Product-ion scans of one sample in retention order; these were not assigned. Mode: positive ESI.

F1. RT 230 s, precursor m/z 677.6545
• 619.1213,100
• 462.9361,75
• 449.0242,71
• 620.1189,58
• 591.1965,57
• 621.1732,54
• 659.2388,52
• 450.0896,34
• 575.1520,33
• 420.9728,26
• 467.0315,23
• 545.0302,22
• 364.9965,21
• 592.1672,19
• 376.9843,18
• 487.9788,18
• 465.8525,18
• 378.9561,17
• 564.0814,17
• 622.2334,17
• 234.9595,16
• 549.1717,16

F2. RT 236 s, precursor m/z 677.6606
• 619.1383,100
• 621.2213,95
• 448.9774,83
• 462.8969,64
• 660.2286,60
• 623.3054,55
• 622.1896,54
• 659.1628,54
• 635.2809,53
• 620.7410,48
• 504.0226,45
• 451.0131,43
• 633.0328,42
• 450.0420,40
• 605.2251,40
• 549.0950,38
• 481.0216,35
• 607.0905,33
• 475.8662,32
• 392.9018,32
• 463.8774,31
• 394.9594,31

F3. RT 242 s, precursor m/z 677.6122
• 621.1985,100
• 462.8867,87
• 659.3365,78
• 449.1229,53
• 619.2021,50
• 605.2556,47
• 433.0530,45
• 465.1611,43
• 533.0624,41
• 449.9253,41
• 633.0742,39
• 388.9907,39
• 322.9907,37
• 576.9591,36
• 619.0203,35
• 234.9721,33
• 587.1160,33
• 622.2023,33
• 591.2319,32
• 350.7405,31
• 395.0219,30
• 657.9625,30

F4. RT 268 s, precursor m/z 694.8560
• 462.9592,100
• 528.0844,90
• 439.1178,86
• 355.8656,65
• 662.3033,60
• 608.1471,59
• 576.0847,54
• 326.8031,47
• 380.8342,43
• 443.9596,42
• 465.7405,41
• 558.9296,39
• 562.9597,39
• 675.3362,35
• 542.8901,35
• 588.2407,25
• 310.8340,22
• 263.8025,20
• 447.1153,20
• 500.0215,18
• 436.8036,18
• 636.2394,15

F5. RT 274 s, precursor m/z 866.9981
• 720.4084,100
• 722.3772,76
• 721.3946,63
• 412.1241,47
• 723.3434,19
• 413.0400,17
• 414.1032,15
• 380.1793,12
• 851.4732,6
• 776.7096,5
• 413.2484,5
• 394.0273,4
• 850.2794,3
• 415.0079,3
• 833.2993,3
• 398.2104,3
• 396.1395,3
• 574.1738,3
• 847.3347,3
• 848.1054,3
• 635.2523,2
• 832.0848,2

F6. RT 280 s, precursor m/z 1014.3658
• 995.9662,100
• 977.9744,86
• 978.8609,34
• 996.8911,28
• 677.0255,21
• 996.2006,15
• 695.0435,15
• 995.0751,14
• 977.0427,10
• 961.0230,9
• 959.9583,9
• 976.3790,9
• 995.3257,8
• 994.2213,8
• 994.7212,7
• 676.0207,5
• 659.0388,5
• 675.0536,4
• 693.9400,4
• 658.0232,3
• 960.1594,3
• 959.5602,2

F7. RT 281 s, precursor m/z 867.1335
• 722.3731,100
• 723.3873,33
• 414.1577,27
• 378.1350,15
• 850.4325,12
• 720.3559,11
• 396.1571,8
• 415.0576,7
• 849.2163,5
• 848.7853,5
• 849.9891,4
• 323.8990,4
• 788.0535,4
• 572.9929,4
• 379.2073,3
• 576.2046,3
• 577.2280,3
• 696.0217,3
• 514.9926,3
• 676.0533,3
• 579.1783,3
• 677.0289,3

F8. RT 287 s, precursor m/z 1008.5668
• 972.0399,100
• 972.9908,54
• 690.9970,36
• 989.9872,28
• 671.9778,24
• 672.9870,12
• 990.9557,7
• 688.9750,6
• 970.1102,6
• 690.0513,5
• 776.2340,5
• 775.8333,4
• 970.7606,4
• 777.3503,3
• 654.9767,3
• 971.1288,3
• 796.6599,2
• 797.2619,2
• 673.9818,2
• 971.4192,2
• 670.9621,2
• 988.8705,2

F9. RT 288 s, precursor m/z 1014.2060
• 694.9725,100
• 694.0441,56
• 693.0795,36
• 695.9488,24
• 658.9733,10
• 993.9942,8
• 677.0372,7
• 696.9222,5
• 976.0771,5
• 692.1225,4
• 994.7673,3
• 657.9771,3
• 656.9517,3
• 659.9890,3
• 676.0289,2
• 660.9947,2
• 995.0135,2
• 674.9790,2
• 995.9545,2
• 993.2143,1
• 977.0368,1
• 677.8902,1

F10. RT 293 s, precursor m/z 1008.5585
• 972.0552,100
• 972.9935,56
• 690.9874,48
• 671.9448,32
• 989.9796,27
• 990.9698,12
• 672.9494,12
• 689.9484,9
• 973.9467,7
• 688.9434,7
• 776.2936,7
• 991.9774,5
• 777.1579,5
• 797.1047,4
• 970.9034,4
• 655.0756,4
• 988.7531,3
• 674.0267,3
• 776.6180,2
• 670.9469,2
• 775.6754,2
• 657.8683,2

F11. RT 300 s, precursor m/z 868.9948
• 722.4255,100
• 706.4183,95
• 723.3819,73
• 398.1678,67
• 707.4104,66
• 399.1861,33
• 724.3835,23
• 708.4186,22
• 560.2729,8
• 400.1460,6
• 380.2458,5
• 561.3001,3
• 381.0999,3

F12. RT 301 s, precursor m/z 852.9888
• 706.4310,100
• 707.4066,81
• 398.1647,33
• 708.3738,23
• 399.1723,9
• 709.3508,3
• 381.2374,3
• 380.1953,3
• 560.2847,3
• 561.3074,2
• 367.1129,2

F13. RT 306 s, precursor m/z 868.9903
• 707.4286,100
• 722.4035,99
• 706.4042,98
• 723.4216,73
• 398.1686,45
• 724.3915,23
• 708.4190,23
• 399.1702,14
• 561.3216,8
• 560.3259,5
• 725.5299,4
• 510.1777,4
• 866.5311,3
• 381.2186,3
• 400.0788,3
• 366.2134,3
• 380.1843,3

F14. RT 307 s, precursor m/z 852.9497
• 706.4164,100
• 707.3885,80
• 398.1584,26
• 708.3865,24
• 399.1191,7
• 709.4413,5
• 380.1850,4
• 400.1165,2
• 561.4231,2
• 560.3983,2
• 381.1065,2
• 560.2111,2

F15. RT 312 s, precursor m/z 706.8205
• 560.2644,100
• 561.2854,44
• 398.1334,38
• 399.1238,12
• 562.2776,9
• 380.1108,5
• 688.9872,2
• 563.3319,1
• 661.8556,1
• 400.0771,1

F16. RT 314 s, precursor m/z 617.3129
• 574.9891,100
• 546.9916,42
• 575.9546,32
• 548.0135,17
• 576.9028,4
• 548.9531,4
• 600.0047,2
• 577.0795,2
• 576.4832,2
• 588.9179,2
• 573.0128,2
• 573.9845,1
• 556.9161,1
• 599.0526,1

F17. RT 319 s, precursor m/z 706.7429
• 560.2874,100
• 561.2640,51
• 398.1338,37
• 562.2866,16
• 399.1182,9
• 386.8802,6
• 380.2521,5
• 559.3528,4
• 403.3658,3
• 542.4285,2
• 473.0243,2
• 299.8232,2
• 427.1104,2
• 689.0338,2
• 493.0529,2
• 366.3141,2
• 558.3171,2
• 333.0532,2
• 688.1213,1
• 632.2036,1
• 221.0844,1
• 399.9598,1

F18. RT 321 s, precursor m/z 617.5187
• 574.9648,100
• 546.9744,46
• 576.0022,41
• 547.9575,11
• 599.0519,5
• 576.9255,4
• 300.8775,4
• 549.1654,3
• 575.5824,3
• 585.3673,3
• 556.8987,3
• 599.9889,3
• 589.0740,2
• 600.9803,2
• 558.9282,2
• 549.4703,2
• 598.1409,2
• 548.9291,2
• 540.8656,2
• 573.0853,2
• 200.8654,2
• 587.2096,2

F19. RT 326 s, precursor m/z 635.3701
• 532.9587,100
• 574.9781,54
• 533.9614,35
• 547.0047,26
• 575.9764,20
• 598.9956,17
• 616.9962,16
• 592.9844,10
• 534.9553,8
• 547.9565,8
• 556.9238,5
• 505.0110,5
• 356.9170,4
• 528.9772,4
• 577.0082,3
• 588.9589,3
• 300.9310,3
• 557.9573,3
• 617.9670,3
• 593.9551,3
• 600.0254,3
• 529.9677,2

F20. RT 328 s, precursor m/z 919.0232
• 860.5235,100
• 861.5066,61
• 862.4887,45
• 890.5261,33
• 704.4441,29
• 786.4590,29
• 426.1147,25
• 844.4736,23
• 706.4008,21
• 588.3405,20
• 772.4214,16
• 705.3474,16
• 863.5408,16
• 832.5118,16
• 380.1051,16
• 874.4395,12
• 560.2416,11
• 512.2092,11
• 816.3941,9
• 817.4230,9
• 396.1828,9
• 589.2560,9

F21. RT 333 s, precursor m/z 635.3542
• 532.9802,100
• 574.9219,98
• 616.9614,90
• 546.9423,37
• 533.9717,34
• 575.9274,28
• 534.8474,21
• 599.0562,18
• 618.0110,17
• 592.9896,15
• 572.9594,13
• 505.1135,12
• 617.5771,12
• 616.1799,12
• 356.8645,11
• 530.8469,10
• 300.8887,10
• 588.8953,10
• 518.8726,9
• 330.8343,9
• 548.0186,8
• 593.8668,8

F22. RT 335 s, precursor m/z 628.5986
• 396.0903,100
• 398.1222,83
• 570.2778,59
• 397.1337,40
• 571.3419,39
• 512.1987,29
• 572.2129,28
• 573.2791,22
• 525.2784,19
• 513.2324,19
• 584.2949,17
• 542.2744,16
• 554.3022,15
• 399.2535,14
• 380.0428,12
• 204.0821,11
• 572.3904,10
• 570.4325,10
• 400.1169,10
• 478.1365,8
• 440.1377,7
• 341.1417,7

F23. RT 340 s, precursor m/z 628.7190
• 396.1656,100
• 542.3097,43
• 570.3002,41
• 554.2970,34
• 397.1494,27
• 571.3358,15
• 543.3100,14
• 555.2868,11
• 380.2164,10
• 398.1565,9
• 496.2247,7
• 584.3340,6
• 381.2486,3
• 556.2380,3
• 497.2470,3
• 544.3118,3
• 366.1597,2
• 585.2610,2
• 572.2809,2
• 399.1503,2

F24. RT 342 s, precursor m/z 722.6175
• 704.3173,100
• 398.1558,63
• 676.2343,55
• 662.2057,45
• 400.8344,35
• 589.0691,35
• 692.0904,33
• 342.2094,32
• 602.0223,30
• 667.4615,29
• 657.2444,29
• 704.0222,28
• 510.8670,26
• 381.0921,26
• 687.9604,24
• 318.0219,23
• 703.0892,22
• 701.3976,21
• 381.2407,20
• 617.1991,20
• 300.8343,20
• 680.3996,18

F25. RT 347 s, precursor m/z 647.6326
• 603.2198,100
• 629.2427,90
• 630.2835,28
• 604.2531,28
• 557.2197,26
• 585.2748,23
• 601.2253,17
• 619.3036,16
• 611.2672,12
• 558.2310,10
• 575.2913,8
• 631.2979,8
• 612.2845,7
• 500.1712,6
• 605.2881,6
• 506.2284,5
• 586.2087,5
• 602.1755,5
• 620.2604,4
• 587.1605,4
• 501.2030,4
• 387.0197,3

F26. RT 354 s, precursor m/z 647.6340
• 603.2635,100
• 629.2629,83
• 604.2660,31
• 630.2540,27
• 557.2048,24
• 601.2599,18
• 585.2127,17
• 619.3015,15
• 611.3131,10
• 558.1741,9
• 575.2629,7
• 602.3966,6
• 500.1783,5
• 605.1820,5
• 620.3494,5
• 501.1782,4
• 631.2147,3
• 586.3176,3
• 472.0443,3
• 506.1685,2
• 612.2518,2
• 490.1324,2

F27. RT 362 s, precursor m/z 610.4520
• 398.1367,100
• 552.2930,60
• 399.1402,30
• 554.2919,27
• 553.2397,21
• 396.1320,17
• 380.2166,10
• 341.0914,9
• 555.2777,9
• 582.2898,8
• 524.2670,6
• 566.2908,6
• 397.2199,5
• 591.2294,5
• 597.0298,4
• 478.1606,4
• 569.9235,3
• 536.2402,3
• 400.0706,3
• 381.1854,3
• 525.2461,2
• 567.1719,2

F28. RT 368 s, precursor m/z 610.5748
• 398.1506,100
• 552.2658,88
• 396.1319,58
• 554.2700,54
• 553.3104,33
• 380.1326,27
• 566.2627,22
• 399.1383,22
• 478.1546,17
• 397.1151,14
• 555.3262,13
• 341.1444,12
• 591.1405,9
• 480.1850,7
• 365.9852,4
• 567.3080,4
• 568.3412,4
• 468.1783,4
• 478.3151,4
• 555.0725,3
• 381.0933,3
• 596.9073,3

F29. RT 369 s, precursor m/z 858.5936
• 398.1380,100
• 399.1168,15
• 743.0586,11
• 840.0994,10
• 744.0448,8
• 744.2165,6
• 684.8655,5
• 526.1156,4
• 841.1161,4
• 829.0638,4
• 627.4072,4
• 801.9287,3
• 522.1482,3
• 390.9281,3
• 784.5100,3
• 827.1153,3
• 718.3659,3
• 629.9417,3
• 550.3967,3
• 712.9599,3
• 654.1474,3
• 529.9683,3

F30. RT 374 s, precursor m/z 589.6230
• 392.9912,100
• 322.0070,100
• 208.9949,26
• 323.0004,24
• 380.9785,23
• 181.0886,20
• 267.9395,14
• 393.9346,14
• 321.2880,10
• 376.0393,9
• 294.0477,9
• 476.0755,7
• 309.8044,5
• 381.8041,5
• 571.1146,4
• 528.8521,4
• 382.1190,4
• 529.8634,4
• 506.1634,4
• 197.0479,3
• 392.0786,3
• 210.1058,3

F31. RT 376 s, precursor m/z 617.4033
• 574.9670,100
• 575.9559,37
• 546.9227,37
• 547.9244,12
• 588.9045,4
• 577.0167,2
• 542.8821,2
• 599.0280,2
• 601.0378,2
• 558.0458,2
• 500.2136,2
• 299.8151,2
• 549.1844,1
• 589.8745,1
• 548.8892,1
• 591.1154,1
• 392.9291,1
• 574.2615,1
• 572.0306,1
• 538.0533,1

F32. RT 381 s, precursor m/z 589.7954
• 530.9677,100
• 572.9978,62
• 392.9829,12
• 546.9546,12
• 322.0313,10
• 512.9813,9
• 529.9299,7
• 321.8059,7
• 571.0755,7
• 295.0448,6
• 180.9756,6
• 574.7779,4
• 505.9485,4
• 294.8382,4
• 272.9910,3
• 518.0219,3
• 503.8032,3
• 533.2717,3
• 296.0841,3
• 324.1155,2
• 365.1154,2
• 206.7719,2

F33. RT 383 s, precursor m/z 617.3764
• 574.9539,100
• 547.0027,34
• 575.9332,20
• 559.0226,19
• 600.1100,18
• 598.9922,13
• 559.9619,9
• 548.1171,7
• 561.1682,6
• 598.1031,5
• 547.8498,5
• 544.9623,5
• 582.5854,4
• 576.9308,4
• 530.0225,4
• 548.9572,4
• 300.9509,4
• 541.2424,3
• 557.9832,3
• 406.8032,3
• 340.8969,3
• 321.0129,3

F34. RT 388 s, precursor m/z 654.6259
• 635.2919,100
• 396.1158,98
• 636.3156,42
• 568.2522,40
• 596.2764,34
• 397.1157,30
• 380.1476,19
• 580.3202,14
• 569.2772,13
• 637.2922,9
• 381.0933,7
• 570.3229,5
• 597.2722,5
• 398.1235,5
• 581.2150,5
• 366.0020,3
• 399.0717,3
• 618.1628,3
• 612.0829,3
• 598.2319,3
• 583.2094,3
• 537.2516,2

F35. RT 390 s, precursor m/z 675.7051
• 631.2623,100
• 657.2997,69
• 658.2910,36
• 632.2198,23
• 585.2559,18
• 629.2568,17
• 415.0964,12
• 603.3431,12
• 647.2729,10
• 633.2868,9
• 659.2145,8
• 630.3973,7
• 642.0847,6
• 639.3793,6
• 630.2046,5
• 586.1716,5
• 604.2904,5
• 662.2099,5
• 614.2409,5
• 544.1551,5
• 466.9905,4
• 500.1221,4

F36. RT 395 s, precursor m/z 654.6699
• 635.3097,100
• 396.0973,97
• 568.2170,83
• 596.2793,65
• 397.2141,65
• 636.1089,57
• 380.1162,54
• 398.1386,46
• 637.0850,36
• 569.2361,32
• 598.3809,29
• 594.2278,28
• 611.1100,24
• 329.9280,22
• 308.1780,22
• 614.1473,21
• 619.0848,21
• 381.1227,21
• 599.2095,19
• 617.3111,19
• 580.1780,18
• 634.9183,17

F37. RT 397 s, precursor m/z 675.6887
• 631.2097,100
• 659.9396,50
• 657.2517,49
• 465.0053,48
• 658.3948,42
• 613.3066,27
• 585.3660,25
• 350.0842,23
• 630.9158,23
• 640.1904,22
• 609.0220,22
• 639.4899,21
• 655.9595,20
• 642.9464,19
• 649.3035,17
• 633.2407,17
• 629.3258,16
• 555.9907,14
• 318.8667,14
• 617.0211,14
• 563.3026,13
• 656.1509,13

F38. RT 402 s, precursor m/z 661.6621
• 617.2426,100
• 527.0538,52
• 615.4282,41
• 288.1157,40
• 613.0844,33
• 554.0249,32
• 219.0531,31
• 587.8030,31
• 558.0006,30
• 643.1959,30
• 645.1152,26
• 532.1162,25
• 250.8972,25
• 348.8342,23
• 524.0532,22
• 616.0217,19
• 659.8040,19
• 576.1783,17
• 581.6846,17
• 585.3031,15
• 602.2722,15
• 629.8997,14

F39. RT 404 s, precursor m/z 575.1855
• 544.8397,100
• 556.9728,89
• 240.0517,54
• 514.9208,47
• 527.8079,44
• 516.8591,42
• 492.8470,29
• 474.9282,29
• 532.8760,27
• 557.9771,27
• 493.9281,25
• 361.7728,22
• 264.8347,22
• 526.8870,22
• 496.8356,21
• 494.1847,21
• 305.7719,21
• 555.4225,20
• 547.8344,20
• 346.0844,18
• 487.8915,17
• 554.9968,17

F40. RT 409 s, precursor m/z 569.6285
• 509.1661,100
• 510.1348,61
• 380.1480,28
• 550.1125,16
• 333.9282,16
• 439.1466,12
• 555.2400,10
• 538.9603,9
• 521.9594,9
• 387.9588,7
• 322.8028,7
• 239.9902,5
• 511.1141,5
• 549.7703,4
• 261.8924,2
• 552.1357,1

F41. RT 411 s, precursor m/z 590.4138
• 360.0071,100
• 273.0461,46
• 554.1194,38
• 378.0182,34
• 361.0048,30
• 341.9584,30
• 555.1418,21
• 249.9306,16
• 262.0083,13
• 313.9866,11
• 572.0471,10
• 175.0217,10
• 573.8967,9
• 379.0481,8
• 571.6654,8
• 573.2222,8
• 528.9856,8
• 546.8192,7
• 323.8597,7
• 246.9905,6
• 273.8666,5
• 202.9484,5

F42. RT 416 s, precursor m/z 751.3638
• 340.0052,100
• 357.9796,53
• 375.9574,21
• 340.9974,17
• 733.0351,12
• 376.9400,12
• 359.0197,11
• 376.3813,9
• 733.2582,5
• 715.2740,5
• 277.0102,5
• 252.9800,4
• 278.9545,4
• 322.1216,4
• 732.6430,3
• 378.4409,3
• 330.0997,3
• 249.1226,3
• 314.0109,3
• 734.0466,3
• 734.2822,3
• 378.9789,3

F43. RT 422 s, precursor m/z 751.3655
• 357.9610,100
• 340.0061,54
• 292.0446,13
• 733.1548,12
• 376.0573,11
• 329.9984,11
• 341.0751,10
• 358.9688,8
• 715.2867,7
• 376.6758,6
• 310.0504,4
• 253.0645,4
• 732.1395,3
• 377.2701,3
• 269.0483,3
• 734.1708,3
• 359.4019,3
• 716.1624,3
• 281.0231,3
• 322.0312,3
• 715.0337,3
• 377.9908,3

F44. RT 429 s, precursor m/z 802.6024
• 784.3339,100
• 554.1462,64
• 572.1599,58
• 785.3370,53
• 766.3223,28
• 359.9746,21
• 555.1199,20
• 536.0410,16
• 748.3883,12
• 767.2449,12
• 342.0579,12
• 287.9283,11
• 730.2884,11
• 774.1516,10
• 749.3289,9
• 323.9738,9
• 573.0945,8
• 786.3195,7
• 411.9393,7
• 741.3943,6
• 756.1797,6
• 680.2107,5

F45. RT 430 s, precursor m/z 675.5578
• 657.2881,100
• 631.2526,81
• 585.2689,46
• 658.1688,31
• 632.2970,31
• 645.1430,26
• 301.9906,23
• 629.5022,21
• 549.0045,19
• 656.1900,18
• 364.8657,14
• 647.3567,13
• 633.2883,13
• 567.1481,13
• 272.8969,13
• 462.9903,11
• 300.8657,11
• 610.1782,11
• 403.7720,11
• 648.3029,10
• 528.1971,10
• 534.1467,10

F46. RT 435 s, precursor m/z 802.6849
• 784.2683,100
• 554.1619,97
• 572.2058,81
• 785.2863,53
• 573.1657,41
• 767.3660,36
• 786.3892,32
• 359.9705,31
• 766.3185,28
• 443.9159,24
• 748.2018,22
• 571.1613,20
• 784.4240,19
• 536.1499,19
• 555.1545,18
• 406.9719,17
• 259.9176,16
• 589.8892,15
• 783.3958,15
• 730.1702,15
• 361.0773,14
• 341.8926,12

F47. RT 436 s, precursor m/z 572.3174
• 554.1307,100
• 555.1187,26
• 323.9742,18
• 359.9987,17
• 536.1053,15
• 287.9189,14
• 342.1152,13
• 462.1028,12
• 397.9784,12
• 343.0264,9
• 481.1435,9
• 305.9546,8
• 361.0555,8
• 537.0916,8
• 341.9051,8
• 174.9962,7
• 556.1864,7
• 526.2354,6
• 243.9258,6
• 553.0680,5
• 272.9156,5
• 369.9093,5

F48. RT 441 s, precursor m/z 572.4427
• 554.1655,100
• 555.1395,30
• 323.9476,21
• 287.9960,9
• 305.9388,9
• 342.0102,9
• 398.0113,6
• 536.1616,6
• 249.9729,6
• 223.9301,4
• 203.0469,3
• 462.1052,3
• 175.0781,3
• 247.9636,2
• 423.9560,2
• 431.9851,2
• 219.9355,2
• 510.0832,2
• 253.9642,2
• 537.1742,2
• 324.9695,2
• 193.9315,2

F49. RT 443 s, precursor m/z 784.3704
• 766.3563,100
• 554.1541,96
• 536.1323,40
• 748.3957,35
• 767.3094,32
• 572.1570,30
• 730.3082,19
• 555.1381,18
• 341.9397,16
• 330.0040,14
• 537.0714,12
• 749.2866,10
• 518.1110,7
• 712.3486,7
• 553.7650,7
• 556.1718,6
• 765.2692,6
• 765.0837,6
• 764.3732,6
• 360.0180,6
• 500.0516,6
• 573.6189,6

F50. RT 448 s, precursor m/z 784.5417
• 766.2983,100
• 554.1796,71
• 572.1475,52
• 748.3258,46
• 767.2798,39
• 536.1506,34
• 555.1196,29
• 573.1116,18
• 749.4147,15
• 341.9689,12
• 323.9538,9
• 500.0566,8
• 537.0879,8
• 730.2244,7
• 660.2297,7
• 360.0180,7
• 287.9635,7
• 305.9091,6
• 517.9381,6
• 247.9215,6
• 425.9910,5
• 768.3057,5

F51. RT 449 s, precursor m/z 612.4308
• 594.1631,100
• 571.0087,37
• 594.9578,29
• 582.1653,25
• 554.1988,22
• 307.8344,20
• 556.1050,19
• 592.8742,19
• 550.2102,18
• 584.9617,18
• 553.0195,17
• 362.9285,16
• 541.9280,15
• 595.9532,15
• 557.8966,14
• 464.0533,13
• 339.9899,13
• 555.0610,13
• 543.0461,13
• 576.0228,12
• 499.9594,12
• 511.1152,11

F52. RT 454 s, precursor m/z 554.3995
• 536.0894,100
• 323.9911,100
• 305.9509,93
• 537.1473,37
• 413.0845,32
• 203.0840,27
• 535.0845,26
• 538.0873,24
• 469.0122,22
• 213.9149,21
• 276.8930,20
• 325.9416,20
• 517.8082,18
• 288.9598,18
• 324.9871,18
• 344.1158,17
• 240.9904,16
• 486.1068,16
• 270.9361,15
• 498.0854,15
• 278.1469,15
• 510.3395,14

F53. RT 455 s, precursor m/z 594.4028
• 550.1661,100
• 564.2170,40
• 532.1061,22
• 576.1055,20
• 540.1182,19
• 576.3046,19
• 520.9284,18
• 327.8713,17
• 295.0844,15
• 395.9596,15
• 345.9852,14
• 201.8657,13
• 221.9280,11
• 199.0532,10
• 476.1154,10
• 502.9280,10
• 536.1462,10
• 502.0531,10
• 189.8968,9
• 508.1264,9
• 514.0535,9
• 534.2761,9

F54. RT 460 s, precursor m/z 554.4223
• 536.0277,100
• 536.2147,95
• 203.0405,68
• 324.0864,65
• 339.8344,40
• 196.9623,39
• 359.8958,38
• 342.0090,34
• 305.9153,33
• 500.1651,33
• 472.9594,33
• 537.0088,31
• 240.8949,28
• 231.9803,25
• 420.0532,24
• 290.9304,24
• 421.9908,23
• 163.8964,22
• 405.8970,21
• 384.0217,20
• 220.0219,20
• 223.9063,19

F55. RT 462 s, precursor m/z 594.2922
• 345.9662,100
• 550.1232,65
• 576.1039,52
• 509.1002,49
• 536.1002,48
• 520.0973,45
• 382.0073,40
• 298.9290,38
• 551.1815,37
• 532.0158,35
• 548.9923,32
• 535.2096,27
• 592.2099,26
• 566.0818,24
• 274.0222,23
• 538.1049,23
• 327.9825,21
• 272.1198,19
• 387.9906,19
• 567.1508,18
• 347.0573,16
• 413.8342,16

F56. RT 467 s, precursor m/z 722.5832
• 704.3501,100
• 686.3180,99
• 456.1139,58
• 705.3782,51
• 474.0979,38
• 640.1844,34
• 706.4882,30
• 640.3404,27
• 705.6876,27
• 706.1871,25
• 645.3088,25
• 360.0827,20
• 276.8343,20
• 662.8659,20
• 455.0275,19
• 440.0531,19
• 424.9430,19
• 437.0261,18
• 665.5533,18
• 637.1470,17
• 687.3239,17
• 474.3016,16

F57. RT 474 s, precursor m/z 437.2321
• 302.9654,100
• 299.0215,32
• 303.9905,25
• 246.9587,25
• 420.8019,13
• 406.0207,10
• 408.9899,8
• 374.9375,2
• 419.0938,1

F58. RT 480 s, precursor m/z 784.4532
• 766.3122,100
• 554.0789,53
• 767.2728,52
• 748.2943,39
• 536.1932,22
• 730.2466,18
• 768.3599,18
• 731.2536,16
• 318.1445,15
• 749.4459,15
• 518.0649,14
• 506.1781,12
• 388.0263,12
• 765.2462,9
• 555.1388,9
• 767.4201,9
• 313.9012,8
• 666.0844,8
• 492.0993,7
• 410.8035,7
• 405.9984,7
• 342.9573,7

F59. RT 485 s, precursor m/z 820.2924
• 360.0097,100
• 590.1713,92
• 572.1024,44
• 536.1482,36
• 360.9969,27
• 342.0213,23
• 518.0453,22
• 591.0662,20
• 554.1277,15
• 802.3535,12
• 573.1542,10
• 555.0950,8
• 589.4811,7
• 784.2744,7
• 730.1798,6
• 801.6903,6
• 801.2897,6
• 800.2709,6
• 537.1487,5
• 332.0404,5
• 479.9910,5
• 588.9917,5

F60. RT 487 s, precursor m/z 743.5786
• 713.3273,100
• 569.0806,71
• 714.3012,49
• 539.1084,48
• 725.2991,21
• 570.1150,18
• 683.3455,15
• 567.0647,13
• 551.0054,11
• 364.8678,10
• 540.0934,10
• 394.8928,10
• 552.1659,9
• 513.0173,9
• 684.2385,9
• 501.0706,9
• 726.3284,8
• 541.0787,8
• 483.0203,8
• 511.0818,8
• 581.1487,7
• 715.3259,7

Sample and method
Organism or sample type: Fungi
Acquired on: amaZon X
Preparation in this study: Crude extracts of fungal strains in pure culture analysed by UPLC-ESI-MS/MS on an amaZon X ion trap.
Sample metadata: method: UPLC-ESI-MS/MS, amaZon X; material: crude extract of pure fungal culture; setting: root endosphere isolate
Study: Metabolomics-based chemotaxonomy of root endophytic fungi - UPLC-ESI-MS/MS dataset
